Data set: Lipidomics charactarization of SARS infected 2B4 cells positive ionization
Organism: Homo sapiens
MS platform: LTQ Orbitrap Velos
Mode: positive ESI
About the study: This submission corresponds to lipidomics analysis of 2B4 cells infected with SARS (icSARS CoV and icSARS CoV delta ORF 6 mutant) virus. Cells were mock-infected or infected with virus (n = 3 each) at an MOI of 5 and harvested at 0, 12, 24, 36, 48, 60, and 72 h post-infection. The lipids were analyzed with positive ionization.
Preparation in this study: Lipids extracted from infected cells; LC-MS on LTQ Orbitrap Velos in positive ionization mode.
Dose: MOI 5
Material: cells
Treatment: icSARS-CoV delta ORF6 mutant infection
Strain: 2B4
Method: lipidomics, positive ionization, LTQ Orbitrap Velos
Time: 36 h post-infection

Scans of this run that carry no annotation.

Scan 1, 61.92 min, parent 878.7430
184.0059 Th, 4; 579.4891 Th, 67; 603.5538 Th, 100; 605.5924 Th, 3; 819.6630 Th, 23; 861.6271 Th, 16

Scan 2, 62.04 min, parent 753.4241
339.9824 Th, 18; 361.3199 Th, 45; 362.2611 Th, 15; 364.2306 Th, 8; 365.2548 Th, 7; 379.3582 Th, 100; 389.2585 Th, 5; 390.2796 Th, 6; 392.2752 Th, 61; 393.2716 Th, 53; 612.6281 Th, 9; 697.5554 Th, 10; 709.5904 Th, 6; 710.5569 Th, 6; 734.8834 Th, 7; 735.8172 Th, 30; 736.4575 Th, 30

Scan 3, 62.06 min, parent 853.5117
184.0329 Th, 11; 479.5243 Th, 25; 480.5032 Th, 94; 481.1666 Th, 3; 554.5450 Th, 3; 577.5746 Th, 6; 578.5872 Th, 14; 579.5616 Th, 18; 580.5927 Th, 7; 581.5137 Th, 6; 655.6448 Th, 4; 713.6792 Th, 6; 794.6812 Th, 46; 795.6925 Th, 18; 810.6680 Th, 4; 835.9358 Th, 4; 836.8826 Th, 11; 837.5353 Th, 100

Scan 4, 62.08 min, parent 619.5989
135.1111 Th, 6; 137.0552 Th, 5; 149.0450 Th, 5; 151.1797 Th, 4; 163.1695 Th, 4; 177.0788 Th, 3; 179.1255 Th, 4; 191.1857 Th, 4; 205.2482 Th, 4; 219.1923 Th, 4; 225.2782 Th, 3; 233.2510 Th, 6; 239.2926 Th, 3; 247.2069 Th, 5; 261.3188 Th, 5; 275.3448 Th, 5; 281.3194 Th, 6; 289.2976 Th, 3; 297.3077 Th, 7; 307.3467 Th, 5; 309.3569 Th, 5; 321.3303 Th, 3; 345.3535 Th, 47; 363.3775 Th, 100; 373.3780 Th, 9; 391.4446 Th, 15; 601.6096 Th, 14; 602.6351 Th, 5

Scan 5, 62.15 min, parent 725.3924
266.2449 Th, 3; 333.3615 Th, 14; 340.0294 Th, 10; 351.3268 Th, 55; 361.2626 Th, 25; 362.2842 Th, 25; 364.2457 Th, 100; 365.2553 Th, 88; 365.9283 Th, 5; 584.6287 Th, 4; 601.5251 Th, 8; 627.6390 Th, 12; 666.5259 Th, 95; 682.6163 Th, 10; 707.7006 Th, 48; 708.4542 Th, 28

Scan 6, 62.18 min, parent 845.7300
184.0240 Th, 100; 185.0296 Th, 20; 186.0049 Th, 8; 236.0409 Th, 5; 459.3245 Th, 6; 505.3342 Th, 5; 507.2612 Th, 5; 660.6603 Th, 22; 683.7255 Th, 4; 703.7782 Th, 5; 704.7150 Th, 90; 705.5692 Th, 4; 719.6709 Th, 3; 731.6171 Th, 4; 786.5598 Th, 4; 787.6467 Th, 5; 826.8466 Th, 6; 827.7670 Th, 41; 828.7285 Th, 3

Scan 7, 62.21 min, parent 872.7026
184.0289 Th, 100; 575.5621 Th, 4; 608.5839 Th, 4; 687.6616 Th, 12; 710.8471 Th, 11; 837.8713 Th, 3; 854.8807 Th, 4; 855.8089 Th, 5

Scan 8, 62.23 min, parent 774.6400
184.0288 Th, 100; 184.9884 Th, 3; 385.2408 Th, 4; 390.2650 Th, 13; 589.6385 Th, 3; 633.6111 Th, 15; 731.5350 Th, 11; 756.5612 Th, 4

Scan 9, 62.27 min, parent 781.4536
183.9999 Th, 7; 339.9906 Th, 14; 389.3968 Th, 42; 390.3149 Th, 3; 392.2428 Th, 6; 393.2762 Th, 4; 407.4017 Th, 100; 420.4024 Th, 3; 421.3260 Th, 3; 627.5858 Th, 4; 640.6030 Th, 4; 656.6782 Th, 7; 657.7580 Th, 5; 721.5128 Th, 16; 722.5015 Th, 9; 763.6885 Th, 7; 764.4557 Th, 27

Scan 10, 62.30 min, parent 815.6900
184.0313 Th, 100; 392.3070 Th, 11; 393.2857 Th, 8; 423.4133 Th, 3; 424.4645 Th, 4; 476.3990 Th, 11; 477.4106 Th, 13; 630.6049 Th, 14; 797.7488 Th, 28

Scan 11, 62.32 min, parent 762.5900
184.0047 Th, 100; 184.9963 Th, 25; 186.0160 Th, 10; 577.5393 Th, 33; 621.6381 Th, 9

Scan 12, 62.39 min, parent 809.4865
339.9758 Th, 12; 417.4390 Th, 47; 435.4313 Th, 100; 792.4398 Th, 18

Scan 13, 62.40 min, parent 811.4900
184.0245 Th, 46; 339.9713 Th, 14; 341.0009 Th, 7; 341.9388 Th, 9; 417.4245 Th, 43; 418.4636 Th, 29; 419.4355 Th, 38; 435.4460 Th, 100; 436.4549 Th, 72; 437.4569 Th, 95; 537.5975 Th, 9; 538.5874 Th, 4; 551.4994 Th, 5; 552.5473 Th, 3; 626.5697 Th, 9; 627.5522 Th, 6; 630.6400 Th, 37; 631.6771 Th, 22; 632.6534 Th, 4; 633.7499 Th, 3; 648.6696 Th, 15; 649.7389 Th, 11; 751.5598 Th, 44; 752.5887 Th, 26; 792.6418 Th, 6; 793.5994 Th, 16; 794.4532 Th, 40

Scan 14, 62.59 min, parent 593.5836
113.1474 Th, 11; 127.0740 Th, 13; 137.0610 Th, 6; 141.1789 Th, 24; 155.1589 Th, 24; 169.1307 Th, 26; 183.1575 Th, 25; 197.1366 Th, 33; 211.1977 Th, 31; 221.2219 Th, 5; 225.1899 Th, 27; 239.2018 Th, 31; 257.2351 Th, 9; 263.3044 Th, 8; 267.2467 Th, 5; 281.2774 Th, 75; 297.2501 Th, 46; 309.3247 Th, 38; 310.3071 Th, 8; 319.3134 Th, 45; 327.3531 Th, 11; 337.3286 Th, 100; 504.3791 Th, 4; 537.3549 Th, 5; 575.6177 Th, 27; 576.4620 Th, 11; 584.9595 Th, 36; 585.6022 Th, 12

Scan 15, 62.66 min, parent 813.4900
183.9853 Th, 79; 207.9152 Th, 13; 341.2170 Th, 3; 342.0162 Th, 5; 417.4008 Th, 6; 418.4489 Th, 12; 419.4340 Th, 21; 420.3682 Th, 5; 435.4236 Th, 12; 436.4536 Th, 22; 437.4423 Th, 43; 438.4577 Th, 11; 474.3434 Th, 4; 605.6514 Th, 9; 606.6345 Th, 6; 627.5663 Th, 16; 628.5775 Th, 100; 632.7217 Th, 6; 650.7297 Th, 4; 714.5861 Th, 6; 715.6680 Th, 5; 725.5496 Th, 9; 726.6149 Th, 9; 753.5718 Th, 13; 754.5442 Th, 6; 794.7641 Th, 5; 795.6702 Th, 23; 796.5001 Th, 14

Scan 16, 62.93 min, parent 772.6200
184.0197 Th, 100; 504.4135 Th, 3; 631.5723 Th, 21; 713.5387 Th, 3; 729.5424 Th, 11; 754.6590 Th, 5

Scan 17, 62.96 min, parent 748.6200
184.0273 Th, 100; 184.9908 Th, 11; 186.1140 Th, 4; 266.3156 Th, 3; 364.2712 Th, 95; 385.3571 Th, 33; 390.2794 Th, 8; 563.5991 Th, 6; 606.7135 Th, 3; 607.5983 Th, 23; 705.5472 Th, 5; 730.5822 Th, 19

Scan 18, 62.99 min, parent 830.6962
184.0218 Th, 100; 668.7000 Th, 11; 689.6738 Th, 77; 771.5988 Th, 4

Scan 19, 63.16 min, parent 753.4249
339.9638 Th, 18; 361.3114 Th, 52; 362.2864 Th, 21; 364.2374 Th, 14; 365.3057 Th, 12; 379.3801 Th, 100; 389.2758 Th, 7; 390.2599 Th, 9; 391.2479 Th, 3; 392.2907 Th, 96; 393.2648 Th, 76; 481.5244 Th, 4; 482.5117 Th, 4; 612.5680 Th, 14; 694.5748 Th, 4; 709.5903 Th, 6; 710.5984 Th, 5; 734.5568 Th, 6; 735.6597 Th, 41; 736.4474 Th, 32

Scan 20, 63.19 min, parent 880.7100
184.0107 Th, 100; 282.9681 Th, 9; 286.9431 Th, 14; 578.6031 Th, 4; 579.5671 Th, 25; 580.6324 Th, 4; 581.6221 Th, 5; 594.5823 Th, 7; 599.5895 Th, 4; 605.5195 Th, 4; 606.6450 Th, 5; 607.6722 Th, 16; 621.4910 Th, 33; 625.2781 Th, 4; 632.6503 Th, 3; 633.6262 Th, 9; 697.7421 Th, 3; 717.8057 Th, 4; 739.7599 Th, 42; 744.7339 Th, 3; 793.5228 Th, 18; 794.5027 Th, 5; 795.6926 Th, 4; 820.8237 Th, 7; 821.6877 Th, 42; 837.6668 Th, 46; 862.7445 Th, 10; 863.7206 Th, 16

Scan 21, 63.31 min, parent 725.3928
333.3358 Th, 10; 339.9769 Th, 7; 351.3361 Th, 43; 361.2418 Th, 22; 362.2585 Th, 31; 364.2544 Th, 100; 365.2468 Th, 82; 601.5499 Th, 6; 627.5845 Th, 10; 666.5150 Th, 73; 682.6268 Th, 7; 706.8434 Th, 10; 707.7048 Th, 43; 708.4746 Th, 16

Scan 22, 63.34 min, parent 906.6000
183.9998 Th, 100; 283.0628 Th, 12; 286.9885 Th, 5; 579.4077 Th, 5; 594.6303 Th, 5; 596.5870 Th, 4; 605.7077 Th, 13; 606.6154 Th, 7; 607.5481 Th, 16; 625.6578 Th, 5; 631.7114 Th, 11; 642.4457 Th, 5; 646.5697 Th, 37; 649.5001 Th, 6; 723.7192 Th, 4; 765.2508 Th, 4; 769.6980 Th, 4; 770.6321 Th, 24; 782.6761 Th, 5; 819.5906 Th, 6; 821.6159 Th, 20; 824.7093 Th, 9; 838.5034 Th, 5; 846.9413 Th, 9; 847.6930 Th, 59; 871.9172 Th, 4; 888.6845 Th, 10; 889.8085 Th, 14

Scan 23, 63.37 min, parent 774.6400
184.0208 Th, 100; 184.9127 Th, 4; 385.2513 Th, 6; 390.2617 Th, 16; 589.5513 Th, 4; 633.6120 Th, 13; 731.5500 Th, 12; 756.5474 Th, 5; 774.6414 Th, 5

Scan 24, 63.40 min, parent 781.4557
184.0088 Th, 10; 339.9539 Th, 12; 389.3800 Th, 45; 390.2963 Th, 4; 392.3152 Th, 9; 393.3409 Th, 7; 407.4243 Th, 100; 420.4190 Th, 5; 421.3339 Th, 4; 507.4858 Th, 4; 509.4911 Th, 16; 510.4749 Th, 11; 521.4764 Th, 5; 522.4530 Th, 5; 523.5108 Th, 5; 524.5386 Th, 4; 535.5099 Th, 5; 536.4926 Th, 5; 537.4736 Th, 4; 538.6186 Th, 5; 627.5746 Th, 5; 640.6305 Th, 8; 656.6525 Th, 8; 657.7244 Th, 5; 721.5303 Th, 22; 722.5237 Th, 14; 763.8483 Th, 16; 764.4928 Th, 27

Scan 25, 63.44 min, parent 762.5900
184.0271 Th, 100; 185.0231 Th, 24; 186.0132 Th, 10; 378.2944 Th, 3; 577.5663 Th, 37; 621.5982 Th, 5

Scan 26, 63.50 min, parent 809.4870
183.9929 Th, 12; 339.9424 Th, 12; 417.4144 Th, 44; 435.4134 Th, 100; 684.6695 Th, 6; 685.7324 Th, 4; 749.5330 Th, 19; 750.5203 Th, 12; 792.3113 Th, 22

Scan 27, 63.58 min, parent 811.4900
183.9934 Th, 73; 185.0213 Th, 7; 340.0023 Th, 6; 417.4211 Th, 20; 418.3873 Th, 9; 419.4297 Th, 14; 435.4254 Th, 33; 436.4158 Th, 16; 437.4814 Th, 31; 524.4796 Th, 5; 537.5698 Th, 12; 538.6262 Th, 16; 551.4871 Th, 8; 552.4907 Th, 10; 626.5407 Th, 24; 627.6774 Th, 14; 628.5351 Th, 10; 630.6525 Th, 46; 631.6427 Th, 43; 632.7328 Th, 6; 648.6102 Th, 24; 649.7312 Th, 16; 714.5634 Th, 5; 750.7789 Th, 6; 751.5558 Th, 100; 752.6084 Th, 90; 793.8025 Th, 13; 794.5344 Th, 19

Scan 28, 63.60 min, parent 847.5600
184.0043 Th, 73; 185.0151 Th, 13; 321.9725 Th, 12; 473.5029 Th, 62; 491.5132 Th, 100; 575.5580 Th, 5; 576.6098 Th, 3; 662.7237 Th, 8; 787.5972 Th, 3; 828.9056 Th, 10; 829.7613 Th, 7; 830.5404 Th, 11

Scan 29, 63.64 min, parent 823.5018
184.0135 Th, 21; 184.9994 Th, 3; 339.9739 Th, 13; 431.4492 Th, 44; 449.4584 Th, 100; 523.5884 Th, 4; 524.5003 Th, 5; 549.5881 Th, 9; 550.5356 Th, 10; 551.5334 Th, 9; 552.5714 Th, 8; 577.6736 Th, 4; 642.7600 Th, 4; 682.7017 Th, 4; 763.5975 Th, 11; 764.5927 Th, 8; 804.7214 Th, 3; 805.7809 Th, 11; 806.5914 Th, 15

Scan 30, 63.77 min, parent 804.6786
183.9868 Th, 100; 184.9456 Th, 3; 420.3259 Th, 3; 505.3831 Th, 5; 507.4919 Th, 5; 519.4401 Th, 5; 533.4641 Th, 15; 547.5369 Th, 9; 549.4848 Th, 19; 559.4704 Th, 4; 561.5701 Th, 5; 605.5562 Th, 47; 619.6069 Th, 6; 621.5452 Th, 4; 663.6722 Th, 5; 745.4715 Th, 13; 786.6546 Th, 4; 787.6543 Th, 9

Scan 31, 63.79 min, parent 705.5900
184.0201 Th, 100; 185.0196 Th, 4; 579.3923 Th, 11; 687.6296 Th, 12

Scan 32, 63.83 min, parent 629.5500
163.0812 Th, 3; 267.2289 Th, 5; 271.2157 Th, 10; 289.2162 Th, 7; 327.3339 Th, 3; 341.2728 Th, 100; 342.2959 Th, 40; 343.2968 Th, 23; 345.2772 Th, 27; 555.5891 Th, 3; 611.6017 Th, 7; 612.6573 Th, 4

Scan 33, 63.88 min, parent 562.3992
220.1602 Th, 6; 237.2957 Th, 5; 254.1646 Th, 5; 255.2706 Th, 5; 265.3322 Th, 4; 279.2811 Th, 7; 310.1663 Th, 4; 337.3430 Th, 4; 403.3059 Th, 4; 421.3289 Th, 8; 436.8476 Th, 4; 452.6795 Th, 4; 461.3957 Th, 10; 475.2879 Th, 11; 488.2209 Th, 5; 502.4711 Th, 5; 516.5605 Th, 5; 518.5446 Th, 6; 520.3613 Th, 5; 525.2614 Th, 4; 526.5632 Th, 6; 527.4919 Th, 8; 532.5063 Th, 4; 534.3716 Th, 5; 535.4159 Th, 4; 544.5530 Th, 100; 545.5897 Th, 30; 554.0093 Th, 5

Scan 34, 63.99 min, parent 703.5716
183.9980 Th, 100; 339.2607 Th, 4; 340.2296 Th, 3; 364.2337 Th, 14; 365.2249 Th, 13; 685.5918 Th, 19

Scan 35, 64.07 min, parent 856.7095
184.0137 Th, 100; 283.0566 Th, 3; 537.5550 Th, 8; 547.6346 Th, 4; 554.4692 Th, 6; 555.5511 Th, 6; 579.5652 Th, 3; 580.5729 Th, 11; 581.6761 Th, 15; 583.6250 Th, 3; 592.5784 Th, 4; 601.6694 Th, 7; 715.7739 Th, 7; 769.5095 Th, 17; 770.6233 Th, 7; 796.5855 Th, 4; 797.5840 Th, 10; 838.8220 Th, 5; 839.7820 Th, 13

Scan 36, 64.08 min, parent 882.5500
124.9994 Th, 5; 147.1159 Th, 4; 184.0725 Th, 100; 286.9889 Th, 3; 363.1697 Th, 4; 399.1333 Th, 5; 455.1960 Th, 19; 456.2003 Th, 6; 511.2585 Th, 5; 531.2257 Th, 4; 581.3371 Th, 5

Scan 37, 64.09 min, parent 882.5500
183.9746 Th, 14; 507.5508 Th, 24; 508.5264 Th, 96; 581.5164 Th, 3; 607.5795 Th, 3; 622.5925 Th, 9; 795.5300 Th, 5; 864.5771 Th, 8; 865.5497 Th, 100

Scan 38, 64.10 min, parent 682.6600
264.2669 Th, 13; 294.3146 Th, 9; 295.3178 Th, 10; 296.3216 Th, 3; 312.3259 Th, 10; 313.3281 Th, 21; 314.3317 Th, 8; 368.3867 Th, 6; 369.3894 Th, 10; 370.3948 Th, 8; 646.6715 Th, 7; 664.6843 Th, 100

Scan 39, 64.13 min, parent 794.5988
184.0068 Th, 75; 493.5092 Th, 5; 494.4606 Th, 8; 495.4595 Th, 34; 507.4502 Th, 4; 509.4882 Th, 10; 521.4762 Th, 46; 522.4929 Th, 13; 523.4913 Th, 100; 535.5179 Th, 23; 537.4642 Th, 16; 549.5203 Th, 51; 551.5174 Th, 11; 563.6002 Th, 4; 576.5641 Th, 4; 577.5435 Th, 12; 653.6004 Th, 66; 735.5631 Th, 22; 776.6925 Th, 4; 777.7911 Th, 14

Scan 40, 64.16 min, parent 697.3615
305.3058 Th, 18; 311.3572 Th, 14; 312.3273 Th, 6; 323.2946 Th, 100; 340.0359 Th, 19; 517.6197 Th, 3; 573.5341 Th, 13; 584.3400 Th, 3; 599.5834 Th, 20; 641.6102 Th, 6; 678.7581 Th, 41; 679.8508 Th, 82; 680.5166 Th, 57

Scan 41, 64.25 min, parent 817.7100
184.0410 Th, 100; 185.0128 Th, 5; 495.4725 Th, 16; 496.4757 Th, 25; 544.4696 Th, 4; 549.5579 Th, 7; 550.5161 Th, 15; 572.5301 Th, 5; 600.6323 Th, 3; 632.6011 Th, 13; 676.7775 Th, 5; 758.5858 Th, 5; 759.5829 Th, 5; 799.7430 Th, 13; 800.7352 Th, 24

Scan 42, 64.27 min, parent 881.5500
184.0574 Th, 11; 283.0089 Th, 11; 286.9242 Th, 16; 455.3228 Th, 4; 507.5458 Th, 100; 535.5758 Th, 7; 536.5216 Th, 9; 580.6445 Th, 9; 581.4803 Th, 4; 599.6620 Th, 7; 605.6842 Th, 4; 606.6203 Th, 9; 608.6793 Th, 4; 621.6028 Th, 38; 622.5794 Th, 3; 794.6433 Th, 5; 796.6920 Th, 4; 821.7643 Th, 10; 822.7589 Th, 17; 863.6411 Th, 16; 864.5699 Th, 92

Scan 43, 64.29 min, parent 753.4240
339.9501 Th, 10; 361.2928 Th, 40; 362.2430 Th, 24; 364.2148 Th, 14; 365.2490 Th, 9; 379.3639 Th, 72; 389.3563 Th, 4; 390.3607 Th, 7; 391.2945 Th, 4; 392.2810 Th, 100; 393.2678 Th, 91; 510.5106 Th, 3; 612.6352 Th, 18; 694.5594 Th, 5; 709.5930 Th, 6; 710.6420 Th, 9; 734.7802 Th, 5; 735.6362 Th, 37; 736.4910 Th, 30

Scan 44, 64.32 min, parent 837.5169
184.0316 Th, 4; 340.0378 Th, 9; 445.4780 Th, 53; 463.4742 Th, 100; 652.6063 Th, 14; 777.7156 Th, 4; 778.6536 Th, 17; 819.7311 Th, 4; 820.5441 Th, 11

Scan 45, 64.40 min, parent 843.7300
183.9963 Th, 70; 313.2893 Th, 5; 392.3134 Th, 10; 393.2644 Th, 7; 451.5453 Th, 5; 452.4413 Th, 5; 459.2165 Th, 12; 495.5374 Th, 20; 496.4641 Th, 22; 505.2578 Th, 28; 506.2552 Th, 5; 521.4798 Th, 19; 522.4941 Th, 41; 569.5441 Th, 9; 570.4783 Th, 17; 572.5733 Th, 6; 575.5061 Th, 7; 576.5840 Th, 12; 597.5017 Th, 9; 598.5928 Th, 23; 625.6517 Th, 6; 626.5999 Th, 18; 658.7114 Th, 4; 784.6653 Th, 6; 785.5700 Th, 5; 808.8324 Th, 7; 825.7121 Th, 36; 826.7423 Th, 100

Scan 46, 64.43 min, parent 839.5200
340.0144 Th, 8; 341.1370 Th, 4; 341.9672 Th, 9; 363.2872 Th, 4; 445.5086 Th, 49; 446.4548 Th, 30; 447.4893 Th, 51; 462.8153 Th, 6; 463.4764 Th, 87; 464.4850 Th, 65; 465.4852 Th, 100; 551.5728 Th, 5; 563.7097 Th, 4; 564.6666 Th, 8; 565.5826 Th, 5; 566.5435 Th, 4; 654.5892 Th, 39; 658.6693 Th, 6; 659.7395 Th, 6; 676.6658 Th, 4; 779.6596 Th, 19; 780.6892 Th, 30; 820.6835 Th, 3; 821.7409 Th, 9; 822.5189 Th, 33

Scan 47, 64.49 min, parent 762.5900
184.0012 Th, 100; 185.0100 Th, 26; 186.0285 Th, 11; 378.2430 Th, 3; 577.5265 Th, 45; 621.5599 Th, 4

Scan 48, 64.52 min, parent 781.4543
184.0669 Th, 10; 340.0122 Th, 13; 362.3127 Th, 4; 389.3714 Th, 46; 390.4268 Th, 8; 392.2639 Th, 14; 393.2227 Th, 11; 407.3908 Th, 100; 420.2880 Th, 8; 421.3934 Th, 8; 508.4575 Th, 5; 509.5497 Th, 6; 510.5200 Th, 9; 522.6017 Th, 6; 524.5753 Th, 5; 550.5623 Th, 4; 598.5543 Th, 6; 626.6116 Th, 4; 627.6232 Th, 13; 640.6611 Th, 14; 656.7004 Th, 12; 657.7261 Th, 11; 721.4943 Th, 34; 722.4882 Th, 46; 723.6168 Th, 5; 762.8201 Th, 9; 763.8272 Th, 25; 764.5829 Th, 28

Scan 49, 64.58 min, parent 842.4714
184.0833 Th, 31; 392.2625 Th, 45; 420.4065 Th, 10; 447.4539 Th, 7; 451.4172 Th, 19; 465.4867 Th, 12; 466.5663 Th, 10; 476.4465 Th, 8; 495.4749 Th, 30; 521.4924 Th, 55; 523.4788 Th, 42; 549.5265 Th, 8; 569.4590 Th, 27; 571.4826 Th, 10; 573.5874 Th, 7; 575.5275 Th, 35; 577.5640 Th, 11; 597.5500 Th, 18; 599.6262 Th, 8; 625.5876 Th, 11; 656.6175 Th, 8; 657.6204 Th, 23; 782.6404 Th, 18; 783.6547 Th, 16; 807.7485 Th, 8; 823.7448 Th, 10; 824.6576 Th, 25; 825.7839 Th, 100

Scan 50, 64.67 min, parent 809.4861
184.0063 Th, 53; 185.0011 Th, 5; 339.9645 Th, 14; 417.4610 Th, 44; 435.4128 Th, 100; 509.4090 Th, 8; 510.5884 Th, 8; 522.5516 Th, 6; 523.5264 Th, 6; 524.5167 Th, 6; 535.5057 Th, 13; 536.6132 Th, 11; 537.4818 Th, 28; 538.4888 Th, 28; 549.5743 Th, 10; 550.5525 Th, 14; 551.5427 Th, 5; 564.6049 Th, 6; 625.5449 Th, 17; 626.5151 Th, 11; 628.6994 Th, 5; 629.7477 Th, 5; 684.7743 Th, 13; 685.7852 Th, 12; 749.5372 Th, 100; 750.5109 Th, 81; 791.8618 Th, 13; 792.6260 Th, 25

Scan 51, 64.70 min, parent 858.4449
184.0232 Th, 100; 185.0279 Th, 7; 282.9805 Th, 7; 561.5332 Th, 8; 575.5438 Th, 4; 576.5575 Th, 3; 577.5922 Th, 4; 587.6243 Th, 3; 599.5682 Th, 3; 601.5981 Th, 3; 673.5945 Th, 12; 696.6644 Th, 8; 717.7237 Th, 38; 770.5912 Th, 4; 771.5217 Th, 8; 798.6802 Th, 6; 799.6539 Th, 7; 839.7783 Th, 4; 840.8258 Th, 14; 841.7615 Th, 11
